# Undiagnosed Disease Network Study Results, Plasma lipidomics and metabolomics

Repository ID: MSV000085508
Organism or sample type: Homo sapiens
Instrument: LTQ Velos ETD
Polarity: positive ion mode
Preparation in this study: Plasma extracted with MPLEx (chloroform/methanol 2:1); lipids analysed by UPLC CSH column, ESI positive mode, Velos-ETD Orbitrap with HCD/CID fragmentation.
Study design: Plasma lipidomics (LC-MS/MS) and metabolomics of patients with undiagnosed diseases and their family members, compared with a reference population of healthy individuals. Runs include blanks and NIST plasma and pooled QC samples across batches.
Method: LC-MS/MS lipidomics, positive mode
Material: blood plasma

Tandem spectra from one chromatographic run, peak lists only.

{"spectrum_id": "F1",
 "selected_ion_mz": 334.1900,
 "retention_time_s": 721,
 "peak_list": [[99.128, 18], [101.118, 25], [111.040, 8], [113.139, 14], [123.155, 9], [125.097, 6], [131.159, 7], [139.000, 6], [141.136, 9], [149.146, 15], [155.149, 11], [157.106, 17], [165.060, 6], [167.048, 13], [169.198, 28], [171.085, 25], [181.208, 6], [191.177, 5], [204.203, 10], [215.125, 17], [220.176, 6], [229.107, 9], [236.193, 6], [243.003, 8], [249.213, 5], [271.247, 6], [272.306, 5], [274.339, 10], [275.191, 6], [276.094, 6], [288.304, 12], [292.288, 10], [298.338, 7], [299.239, 18], [316.327, 64], [317.256, 100]]}

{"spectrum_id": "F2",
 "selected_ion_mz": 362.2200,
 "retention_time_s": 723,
 "peak_list": [[97.078, 11], [109.105, 4], [111.113, 3], [113.105, 11], [115.029, 8], [133.121, 4], [139.077, 4], [141.118, 4], [153.094, 4], [157.141, 12], [179.172, 3], [181.227, 6], [201.218, 3], [215.133, 6], [232.170, 5], [243.215, 6], [245.158, 3], [259.225, 3], [260.284, 7], [285.062, 4], [287.197, 4], [288.177, 4], [290.203, 3], [299.327, 3], [301.176, 3], [302.190, 13], [303.142, 3], [304.144, 6], [306.247, 4], [317.273, 5], [320.256, 3], [326.098, 7], [327.186, 13], [334.309, 3], [344.294, 36], [345.185, 100]]}

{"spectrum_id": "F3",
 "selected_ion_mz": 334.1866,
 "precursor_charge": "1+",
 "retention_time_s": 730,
 "peak_list": [[95.004, 4], [99.034, 23], [101.039, 17], [109.112, 11], [111.127, 9], [113.111, 25], [115.093, 14], [122.996, 12], [125.053, 6], [131.088, 9], [137.141, 5], [145.130, 5], [155.124, 6], [157.115, 27], [167.119, 14], [169.087, 26], [171.097, 30], [203.130, 9], [204.099, 6], [215.107, 27], [236.300, 4], [239.169, 5], [241.120, 7], [243.263, 4], [247.251, 4], [257.191, 9], [271.094, 7], [273.975, 19], [275.087, 9], [276.065, 5], [290.145, 5], [291.956, 7], [298.932, 20], [306.363, 7], [316.132, 64], [317.147, 100]]}

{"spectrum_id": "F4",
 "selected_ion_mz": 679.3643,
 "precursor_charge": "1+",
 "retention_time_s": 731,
 "peak_list": [[213.181, 17], [236.179, 12], [267.154, 14], [275.223, 18], [287.276, 21], [307.001, 15], [363.130, 22], [377.348, 14], [379.377, 15], [411.439, 30], [433.354, 13], [435.301, 20], [447.324, 16], [449.446, 14], [458.514, 12], [491.239, 22], [493.447, 24], [494.224, 13], [503.578, 18], [533.114, 21], [549.399, 29], [551.400, 18], [565.493, 30], [567.552, 13], [575.385, 13], [579.530, 18], [591.221, 36], [605.475, 15], [617.534, 17], [619.373, 51], [621.532, 37], [643.701, 26], [647.353, 15], [661.600, 100], [662.598, 88], [663.381, 12]]}

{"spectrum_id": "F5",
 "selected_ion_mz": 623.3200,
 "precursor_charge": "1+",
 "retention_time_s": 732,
 "peak_list": [[147.117, 8], [148.121, 4], [189.164, 2], [190.168, 2], [223.053, 2], [239.048, 3], [244.998, 8], [295.110, 3], [296.113, 3], [321.030, 3], [322.033, 2], [377.092, 7], [378.096, 7], [433.155, 42], [434.158, 65], [435.161, 13], [510.191, 2], [566.252, 3], [623.318, 100]]}

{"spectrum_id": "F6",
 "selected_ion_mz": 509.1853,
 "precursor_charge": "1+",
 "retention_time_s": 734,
 "peak_list": [[223.080, 13], [279.157, 8], [397.111, 5], [453.169, 100]]}

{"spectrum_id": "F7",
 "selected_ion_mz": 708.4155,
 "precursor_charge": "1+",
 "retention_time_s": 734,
 "peak_list": [[180.948, 3], [185.131, 4], [309.275, 3], [326.314, 5], [361.024, 6], [395.334, 3], [407.239, 4], [419.328, 5], [461.468, 3], [476.248, 4], [479.248, 3], [494.397, 4], [515.678, 3], [520.535, 5], [522.241, 3], [526.509, 4], [565.497, 6], [576.788, 5], [578.419, 11], [587.445, 3], [604.570, 4], [605.617, 4], [620.626, 5], [621.422, 100], [622.436, 11], [632.627, 5], [633.595, 10], [647.487, 5], [648.498, 6], [650.548, 4], [662.627, 3], [673.753, 11], [676.679, 3], [686.824, 3], [690.635, 23], [691.561, 18]]}

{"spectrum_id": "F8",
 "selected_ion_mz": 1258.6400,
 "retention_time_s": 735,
 "peak_list": [[298.831, 19], [471.347, 22], [483.407, 30], [524.391, 10], [623.011, 44], [637.646, 69], [638.282, 85], [757.527, 11], [809.614, 21], [822.442, 27], [915.008, 8], [940.610, 21], [1012.063, 6], [1045.830, 8], [1084.697, 11], [1086.874, 17], [1098.970, 24], [1107.866, 25], [1116.622, 91], [1178.087, 13], [1195.912, 43], [1201.844, 48], [1241.477, 100], [1242.470, 18]]}

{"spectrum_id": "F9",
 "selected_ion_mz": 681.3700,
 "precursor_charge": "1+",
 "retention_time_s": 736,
 "peak_list": [[262.317, 11], [323.284, 9], [335.235, 6], [379.466, 7], [393.123, 6], [394.200, 7], [409.332, 10], [421.303, 6], [425.279, 5], [437.200, 8], [439.157, 11], [459.373, 6], [479.236, 6], [483.328, 7], [493.305, 9], [500.653, 16], [518.569, 7], [519.515, 7], [523.303, 10], [535.342, 9], [537.561, 16], [551.415, 16], [567.328, 9], [581.349, 10], [592.280, 6], [593.421, 14], [607.424, 9], [621.362, 56], [622.430, 100], [623.227, 11], [625.414, 14], [639.460, 27], [645.546, 8], [662.667, 10], [663.517, 32], [672.766, 22]]}

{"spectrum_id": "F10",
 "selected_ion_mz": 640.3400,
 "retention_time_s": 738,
 "peak_list": [[283.216, 10], [311.335, 2], [341.307, 3], [354.218, 2], [388.283, 4], [433.186, 7], [434.202, 9], [438.244, 4], [453.367, 2], [488.094, 2], [509.442, 2], [510.249, 4], [552.301, 3], [565.849, 2], [580.345, 5], [583.099, 5], [584.282, 15], [585.096, 2], [605.386, 6], [622.388, 17], [623.469, 100]]}

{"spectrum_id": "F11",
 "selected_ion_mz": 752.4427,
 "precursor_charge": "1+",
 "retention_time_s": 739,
 "peak_list": [[251.237, 20], [366.027, 17], [407.339, 22], [427.451, 15], [435.239, 15], [464.355, 14], [465.370, 13], [482.487, 25], [492.414, 16], [493.436, 16], [508.281, 14], [510.299, 22], [561.607, 13], [564.406, 29], [587.443, 13], [593.747, 25], [606.478, 18], [621.378, 100], [622.434, 60], [654.310, 21], [662.682, 23], [664.606, 38], [667.537, 21], [684.353, 22], [689.322, 17], [691.494, 34], [692.481, 67], [693.417, 24], [694.435, 40], [708.477, 19], [716.520, 21], [717.716, 25], [733.783, 46], [734.672, 88], [735.591, 97], [743.504, 36]]}

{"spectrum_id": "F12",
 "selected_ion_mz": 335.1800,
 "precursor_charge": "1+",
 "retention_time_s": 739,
 "peak_list": [[133.156, 2], [193.109, 5], [197.181, 4], [205.113, 4], [213.225, 9], [215.207, 6], [221.201, 2], [223.010, 24], [231.260, 3], [243.197, 52], [247.216, 5], [249.136, 2], [255.253, 4], [261.328, 2], [271.222, 33], [275.236, 7], [277.153, 15], [279.092, 100], [281.206, 9], [283.140, 5], [289.288, 6], [291.132, 3], [293.220, 3], [295.213, 2], [299.284, 4], [305.206, 6], [317.221, 29], [318.199, 8]]}

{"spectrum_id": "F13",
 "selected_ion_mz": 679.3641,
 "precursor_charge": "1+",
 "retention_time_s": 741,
 "peak_list": [[196.221, 18], [207.039, 12], [264.920, 12], [276.159, 13], [305.188, 11], [307.116, 19], [315.795, 36], [367.147, 12], [377.206, 45], [385.324, 10], [395.110, 23], [401.268, 15], [407.431, 21], [415.316, 17], [418.447, 13], [431.329, 15], [443.490, 20], [449.153, 13], [461.266, 11], [491.292, 39], [505.445, 17], [519.722, 10], [548.144, 10], [549.538, 20], [561.598, 10], [562.388, 14], [564.417, 17], [594.558, 27], [619.344, 68], [621.547, 15], [625.357, 28], [633.415, 10], [644.421, 13], [647.460, 29], [661.481, 40], [662.483, 100]]}

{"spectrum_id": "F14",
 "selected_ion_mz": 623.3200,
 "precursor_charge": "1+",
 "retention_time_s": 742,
 "peak_list": [[147.117, 6], [148.120, 3], [189.164, 2], [190.168, 2], [223.052, 2], [239.048, 2], [240.051, 1], [244.998, 6], [246.001, 1], [279.115, 2], [295.109, 3], [296.114, 3], [321.029, 2], [377.092, 6], [378.096, 5], [433.155, 33], [434.158, 53], [435.161, 11], [510.190, 2], [566.251, 2], [623.318, 100]]}

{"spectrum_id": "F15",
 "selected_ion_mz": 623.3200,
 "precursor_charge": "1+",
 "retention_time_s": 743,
 "peak_list": [[241.201, 6], [242.208, 7], [271.232, 9], [272.258, 11], [273.240, 5], [279.168, 5], [280.184, 4], [335.209, 8], [336.252, 11], [337.251, 8], [433.234, 12], [434.231, 17], [435.254, 6], [509.299, 6], [510.243, 22], [511.270, 29], [565.400, 9], [566.362, 57], [567.331, 100]]}

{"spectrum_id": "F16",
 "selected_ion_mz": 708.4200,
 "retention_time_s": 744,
 "peak_list": [[319.167, 18], [408.957, 17], [426.467, 14], [432.360, 14], [438.277, 14], [456.312, 15], [464.494, 15], [465.393, 16], [478.392, 13], [487.365, 18], [493.286, 15], [496.138, 13], [519.780, 13], [535.301, 14], [576.033, 21], [577.712, 19], [578.634, 34], [580.481, 16], [587.300, 17], [608.565, 20], [610.566, 13], [619.449, 24], [621.318, 82], [634.480, 14], [645.747, 14], [647.694, 32], [648.531, 54], [649.906, 55], [650.677, 27], [666.366, 16], [672.231, 19], [673.438, 35], [678.299, 27], [690.720, 100], [691.509, 90], [699.657, 20]]}

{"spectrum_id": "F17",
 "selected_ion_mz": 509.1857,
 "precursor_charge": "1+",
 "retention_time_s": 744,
 "peak_list": [[223.086, 12], [279.136, 9], [397.098, 5], [449.317, 3], [453.166, 100], [491.407, 4]]}

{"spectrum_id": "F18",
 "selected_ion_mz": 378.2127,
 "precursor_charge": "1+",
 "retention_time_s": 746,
 "peak_list": [[93.058, 6], [95.128, 9], [97.074, 27], [99.060, 47], [101.125, 17], [109.120, 7], [111.088, 23], [113.152, 24], [115.052, 27], [123.052, 21], [125.107, 8], [137.177, 7], [141.111, 16], [142.036, 7], [155.200, 7], [157.185, 32], [159.071, 7], [171.152, 10], [183.112, 6], [195.181, 8], [231.202, 8], [247.140, 7], [248.293, 16], [287.190, 7], [290.247, 11], [301.134, 8], [317.232, 8], [318.190, 15], [320.192, 8], [327.165, 6], [332.106, 12], [334.322, 7], [336.330, 8], [343.228, 22], [360.370, 100], [361.270, 72]]}

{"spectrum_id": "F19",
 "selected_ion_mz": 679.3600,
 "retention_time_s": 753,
 "peak_list": [[305.195, 10], [335.212, 7], [349.278, 8], [353.311, 7], [361.312, 7], [395.211, 7], [407.174, 7], [419.365, 7], [421.309, 7], [435.387, 10], [449.308, 9], [451.301, 7], [475.350, 7], [477.286, 7], [489.304, 7], [491.338, 14], [505.440, 9], [521.401, 8], [533.379, 7], [549.368, 39], [561.470, 11], [563.403, 7], [565.381, 14], [577.362, 7], [591.425, 23], [605.536, 16], [619.443, 37], [620.418, 7], [621.449, 26], [633.525, 7], [635.395, 10], [643.588, 8], [649.498, 7], [660.873, 10], [661.576, 100], [662.530, 72]]}

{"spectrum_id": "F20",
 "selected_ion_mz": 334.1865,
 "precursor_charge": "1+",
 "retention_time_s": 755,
 "peak_list": [[97.116, 31], [99.045, 16], [100.138, 6], [101.099, 27], [109.133, 16], [111.121, 11], [113.038, 14], [115.125, 25], [125.022, 7], [131.080, 9], [139.071, 5], [141.133, 7], [143.165, 5], [149.084, 5], [157.098, 21], [167.128, 8], [169.145, 25], [171.112, 23], [203.247, 10], [204.234, 6], [215.140, 27], [229.256, 6], [246.236, 6], [256.124, 5], [257.223, 5], [259.119, 6], [271.088, 6], [274.164, 11], [276.189, 7], [288.269, 5], [289.269, 4], [292.102, 5], [299.205, 20], [306.290, 8], [316.226, 63], [317.153, 100]]}

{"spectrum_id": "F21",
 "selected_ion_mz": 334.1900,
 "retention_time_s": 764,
 "peak_list": [[99.095, 22], [101.088, 35], [109.139, 20], [111.140, 15], [113.134, 24], [123.132, 18], [125.134, 6], [131.044, 7], [139.067, 10], [149.046, 12], [155.075, 7], [157.199, 26], [165.162, 5], [167.027, 7], [171.115, 28], [183.199, 6], [185.188, 5], [202.255, 6], [204.176, 5], [215.218, 27], [218.250, 5], [234.273, 4], [257.186, 13], [259.194, 5], [271.235, 10], [274.231, 15], [275.275, 5], [276.285, 8], [288.251, 6], [290.273, 8], [292.316, 7], [298.266, 16], [299.175, 18], [306.224, 10], [316.266, 59], [317.178, 100]]}

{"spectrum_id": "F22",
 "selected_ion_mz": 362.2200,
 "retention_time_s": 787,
 "peak_list": [[97.132, 11], [101.014, 8], [109.141, 4], [111.116, 5], [113.061, 13], [115.104, 5], [123.110, 7], [125.126, 2], [138.005, 3], [139.118, 4], [141.126, 6], [143.176, 2], [151.119, 3], [153.117, 3], [157.157, 11], [169.166, 3], [185.184, 2], [221.141, 3], [232.192, 8], [241.181, 2], [243.304, 5], [257.186, 3], [260.271, 5], [285.210, 3], [287.193, 3], [295.247, 3], [299.242, 3], [302.234, 9], [305.190, 3], [311.296, 2], [316.251, 3], [327.287, 12], [333.360, 2], [334.342, 2], [344.301, 23], [345.255, 100]]}

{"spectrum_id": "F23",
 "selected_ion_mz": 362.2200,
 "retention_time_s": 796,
 "peak_list": [[97.038, 12], [99.025, 19], [101.063, 7], [109.073, 6], [111.121, 6], [113.066, 11], [115.086, 7], [123.132, 7], [133.122, 4], [139.107, 4], [141.064, 4], [151.123, 3], [153.148, 3], [157.094, 11], [181.126, 4], [215.168, 5], [232.162, 3], [243.216, 5], [257.283, 3], [264.257, 3], [274.183, 3], [285.170, 5], [288.239, 3], [295.311, 5], [299.218, 2], [302.117, 13], [303.225, 3], [304.182, 3], [305.188, 3], [317.173, 3], [318.231, 3], [320.280, 3], [326.305, 5], [327.157, 15], [344.126, 39], [345.182, 100]]}

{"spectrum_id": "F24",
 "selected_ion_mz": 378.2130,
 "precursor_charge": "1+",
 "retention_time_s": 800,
 "peak_list": [[85.087, 13], [95.110, 13], [97.060, 43], [99.036, 53], [111.047, 19], [113.138, 33], [115.150, 47], [117.125, 8], [123.111, 19], [139.067, 9], [141.129, 35], [155.137, 7], [157.110, 46], [159.150, 17], [166.170, 7], [171.162, 17], [178.195, 7], [195.084, 9], [221.159, 7], [231.218, 17], [246.171, 7], [248.283, 26], [276.339, 8], [287.257, 7], [290.318, 13], [301.230, 13], [302.109, 9], [304.311, 9], [318.211, 32], [319.299, 11], [332.250, 12], [341.866, 10], [343.101, 46], [359.419, 29], [360.305, 100], [361.265, 90]]}

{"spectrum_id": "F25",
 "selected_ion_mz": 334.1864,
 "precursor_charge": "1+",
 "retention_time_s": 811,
 "peak_list": [[95.120, 4], [97.064, 17], [101.117, 20], [109.084, 14], [111.110, 9], [113.125, 18], [115.094, 13], [123.147, 12], [125.137, 7], [131.115, 9], [141.139, 7], [149.060, 17], [151.149, 5], [153.106, 6], [155.170, 6], [157.140, 10], [167.114, 12], [169.040, 23], [171.059, 22], [203.217, 11], [204.195, 8], [213.926, 4], [215.159, 21], [241.237, 5], [257.169, 5], [259.234, 4], [271.129, 4], [274.119, 10], [276.324, 7], [288.302, 9], [290.163, 5], [292.127, 5], [298.364, 4], [299.196, 18], [316.223, 64], [317.195, 100]]}

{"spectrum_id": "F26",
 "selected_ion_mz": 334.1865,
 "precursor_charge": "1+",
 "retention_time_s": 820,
 "peak_list": [[85.115, 4], [99.123, 11], [101.135, 25], [109.079, 10], [113.126, 15], [115.085, 19], [131.123, 11], [141.093, 4], [145.079, 5], [153.160, 3], [157.082, 21], [164.215, 4], [167.173, 9], [169.054, 19], [171.203, 23], [178.113, 4], [183.162, 5], [187.196, 12], [189.120, 4], [204.046, 7], [215.094, 26], [243.192, 9], [249.282, 6], [255.186, 4], [257.295, 5], [271.278, 10], [274.221, 18], [275.017, 4], [276.320, 3], [278.175, 5], [290.252, 3], [291.179, 3], [298.135, 9], [299.153, 17], [316.267, 65], [317.152, 100]]}

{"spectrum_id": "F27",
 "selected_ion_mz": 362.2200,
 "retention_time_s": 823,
 "peak_list": [[95.088, 6], [97.053, 13], [99.022, 17], [101.094, 11], [109.110, 4], [111.112, 6], [113.009, 13], [115.085, 9], [125.082, 3], [133.052, 4], [137.105, 6], [139.168, 7], [141.123, 4], [151.182, 3], [157.129, 12], [179.185, 4], [181.235, 4], [215.206, 6], [221.254, 5], [232.124, 10], [243.195, 6], [259.127, 5], [260.173, 5], [285.060, 4], [287.189, 4], [291.300, 3], [299.197, 5], [302.171, 9], [303.105, 3], [316.231, 6], [317.298, 5], [326.314, 8], [327.248, 13], [343.274, 8], [344.417, 53], [345.179, 100]]}

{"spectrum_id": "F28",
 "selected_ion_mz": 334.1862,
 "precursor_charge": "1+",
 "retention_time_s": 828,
 "peak_list": [[97.111, 19], [99.066, 15], [101.116, 29], [111.066, 12], [113.057, 15], [115.107, 17], [123.025, 8], [131.063, 6], [139.159, 6], [141.125, 6], [149.104, 5], [157.118, 23], [167.116, 10], [169.176, 13], [171.073, 19], [199.220, 5], [202.226, 5], [203.139, 5], [204.085, 7], [207.085, 5], [215.081, 29], [220.188, 6], [237.212, 4], [246.198, 5], [257.185, 8], [267.072, 5], [271.233, 6], [274.161, 14], [275.111, 6], [276.116, 5], [288.080, 4], [289.200, 4], [298.124, 5], [299.168, 11], [316.140, 51], [317.171, 100]]}

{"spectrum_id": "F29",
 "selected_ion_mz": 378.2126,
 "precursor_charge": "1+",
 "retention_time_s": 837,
 "peak_list": [[85.061, 6], [95.082, 9], [97.061, 30], [99.036, 35], [101.124, 17], [109.143, 9], [111.100, 17], [113.016, 26], [115.049, 29], [123.049, 21], [139.091, 10], [141.080, 11], [142.084, 7], [155.088, 10], [157.039, 35], [159.086, 12], [167.202, 5], [171.050, 5], [191.224, 9], [192.164, 5], [195.128, 8], [231.200, 8], [248.260, 14], [283.210, 6], [290.266, 5], [315.101, 6], [318.056, 26], [320.238, 10], [327.091, 6], [332.044, 6], [333.333, 6], [336.234, 5], [343.251, 15], [359.414, 19], [360.369, 100], [361.309, 70]]}

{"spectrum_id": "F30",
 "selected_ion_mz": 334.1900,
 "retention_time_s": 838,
 "peak_list": [[85.105, 5], [97.063, 26], [99.071, 18], [101.118, 31], [111.143, 11], [113.117, 15], [115.130, 13], [123.144, 9], [125.126, 9], [141.161, 7], [143.127, 6], [149.122, 16], [153.202, 10], [155.193, 13], [157.100, 18], [167.146, 5], [169.030, 32], [171.109, 23], [180.201, 5], [199.166, 4], [204.171, 7], [215.151, 19], [225.231, 6], [229.126, 8], [257.208, 6], [271.122, 10], [274.106, 17], [288.290, 6], [289.274, 7], [290.272, 5], [298.280, 10], [299.132, 33], [306.203, 8], [316.208, 73], [317.118, 100], [317.740, 4]]}

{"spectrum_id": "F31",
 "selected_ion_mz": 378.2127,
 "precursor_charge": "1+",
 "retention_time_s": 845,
 "peak_list": [[97.059, 34], [99.067, 47], [101.062, 23], [111.064, 14], [113.116, 18], [115.131, 46], [123.094, 23], [127.130, 7], [131.079, 8], [139.156, 8], [141.147, 29], [142.115, 14], [151.163, 11], [155.189, 10], [157.084, 45], [159.129, 5], [171.079, 7], [179.140, 5], [191.105, 6], [196.199, 5], [246.294, 5], [248.180, 25], [273.083, 8], [293.203, 6], [304.218, 5], [314.778, 6], [316.299, 11], [318.179, 33], [319.153, 7], [320.215, 11], [336.332, 5], [342.356, 6], [343.186, 27], [359.165, 17], [360.264, 100], [361.176, 80]]}

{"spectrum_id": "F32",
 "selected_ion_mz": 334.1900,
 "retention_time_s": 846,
 "peak_list": [[97.087, 33], [99.033, 30], [101.046, 31], [109.116, 17], [111.052, 19], [113.075, 30], [115.069, 41], [131.148, 9], [139.173, 8], [141.178, 13], [143.132, 5], [149.074, 16], [153.161, 6], [155.100, 9], [157.047, 16], [169.179, 12], [171.025, 27], [186.951, 7], [204.186, 8], [211.105, 6], [215.201, 23], [220.197, 5], [234.158, 6], [243.060, 8], [246.277, 6], [255.233, 6], [257.200, 4], [274.300, 13], [276.227, 13], [278.339, 4], [289.195, 6], [290.186, 4], [299.255, 10], [306.363, 16], [316.222, 60], [317.169, 100]]}

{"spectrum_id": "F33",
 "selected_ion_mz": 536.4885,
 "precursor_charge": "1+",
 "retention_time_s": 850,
 "peak_list": [[133.086, 96], [151.097, 11], [177.112, 22], [195.123, 12], [221.139, 2], [239.149, 100], [281.051, 3], [299.062, 2], [379.307, 5]]}

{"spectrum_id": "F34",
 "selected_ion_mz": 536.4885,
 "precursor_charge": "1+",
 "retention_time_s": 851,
 "peak_list": [[133.046, 5], [177.174, 2], [239.114, 42], [273.212, 4], [379.281, 100], [503.105, 2], [519.279, 53]]}

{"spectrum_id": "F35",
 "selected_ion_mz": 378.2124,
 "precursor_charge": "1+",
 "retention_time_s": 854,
 "peak_list": [[85.086, 12], [95.100, 12], [97.031, 31], [99.073, 49], [101.084, 20], [109.113, 9], [113.018, 21], [115.028, 28], [123.091, 15], [125.094, 11], [137.051, 10], [141.119, 23], [142.075, 12], [155.192, 7], [157.106, 42], [158.981, 8], [183.204, 8], [195.249, 14], [229.231, 8], [231.068, 8], [248.152, 26], [289.192, 8], [290.313, 12], [315.106, 7], [317.267, 7], [318.185, 29], [319.166, 8], [320.147, 7], [332.251, 7], [342.376, 17], [343.260, 24], [359.394, 23], [360.293, 100], [361.174, 87], [363.143, 7], [369.814, 8]]}

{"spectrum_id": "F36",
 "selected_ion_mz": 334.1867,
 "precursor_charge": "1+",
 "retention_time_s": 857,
 "peak_list": [[83.081, 5], [95.110, 7], [97.055, 22], [99.126, 16], [100.978, 32], [109.124, 19], [111.113, 9], [112.955, 17], [115.025, 14], [123.090, 10], [125.068, 5], [127.132, 3], [131.093, 3], [141.100, 6], [143.126, 4], [149.070, 9], [157.148, 10], [167.014, 11], [168.184, 4], [169.030, 19], [171.035, 19], [181.229, 6], [183.135, 5], [199.222, 5], [203.129, 9], [204.185, 6], [215.213, 24], [257.222, 4], [271.178, 9], [274.204, 11], [276.217, 5], [288.193, 6], [298.274, 7], [299.168, 13], [316.211, 64], [317.097, 100]]}

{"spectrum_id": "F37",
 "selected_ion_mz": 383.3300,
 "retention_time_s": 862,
 "peak_list": [[123.034, 1], [137.006, 1], [157.112, 1], [165.179, 1], [179.146, 1], [193.084, 1], [195.068, 1], [197.125, 1], [209.167, 1], [211.109, 1], [223.118, 1], [225.157, 1], [237.194, 1], [239.168, 1], [247.293, 1], [251.141, 1], [253.112, 2], [267.130, 1], [269.132, 1], [271.239, 1], [281.117, 1], [283.249, 1], [295.171, 3], [309.179, 1], [321.275, 1], [323.164, 3], [325.178, 2], [327.220, 1], [337.246, 1], [341.185, 1], [347.264, 2], [355.358, 1], [365.245, 13], [366.331, 1], [383.335, 100]]}

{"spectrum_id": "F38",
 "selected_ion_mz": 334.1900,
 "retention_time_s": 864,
 "peak_list": [[99.099, 18], [101.066, 27], [109.031, 16], [111.034, 9], [115.125, 17], [117.091, 3], [125.120, 3], [130.959, 9], [137.115, 4], [141.141, 6], [143.048, 5], [149.148, 12], [151.109, 5], [157.089, 19], [167.089, 7], [169.130, 20], [171.072, 29], [174.184, 3], [202.158, 3], [204.174, 9], [215.239, 25], [243.131, 7], [260.251, 3], [267.325, 3], [274.268, 10], [276.137, 4], [283.167, 3], [288.214, 4], [289.187, 4], [298.335, 4], [299.191, 12], [306.320, 6], [316.317, 59], [317.261, 100], [326.125, 5]]}

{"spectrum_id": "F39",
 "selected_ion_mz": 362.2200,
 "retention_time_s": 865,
 "peak_list": [[95.101, 6], [99.061, 16], [101.118, 12], [109.127, 4], [111.124, 11], [113.087, 14], [115.138, 8], [123.149, 9], [133.137, 3], [137.037, 4], [139.049, 5], [141.132, 4], [149.145, 3], [157.064, 13], [171.213, 3], [181.103, 3], [215.090, 7], [230.279, 4], [231.233, 5], [232.179, 12], [243.237, 4], [259.881, 10], [265.327, 4], [271.166, 4], [285.304, 6], [299.017, 5], [302.270, 11], [303.154, 4], [311.103, 3], [316.275, 3], [317.335, 4], [326.306, 4], [327.212, 12], [343.345, 5], [344.219, 35], [345.213, 100]]}

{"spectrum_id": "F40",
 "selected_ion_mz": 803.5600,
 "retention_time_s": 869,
 "peak_list": [[184.074, 22], [185.077, 2], [219.175, 100], [220.178, 75], [221.181, 18]]}
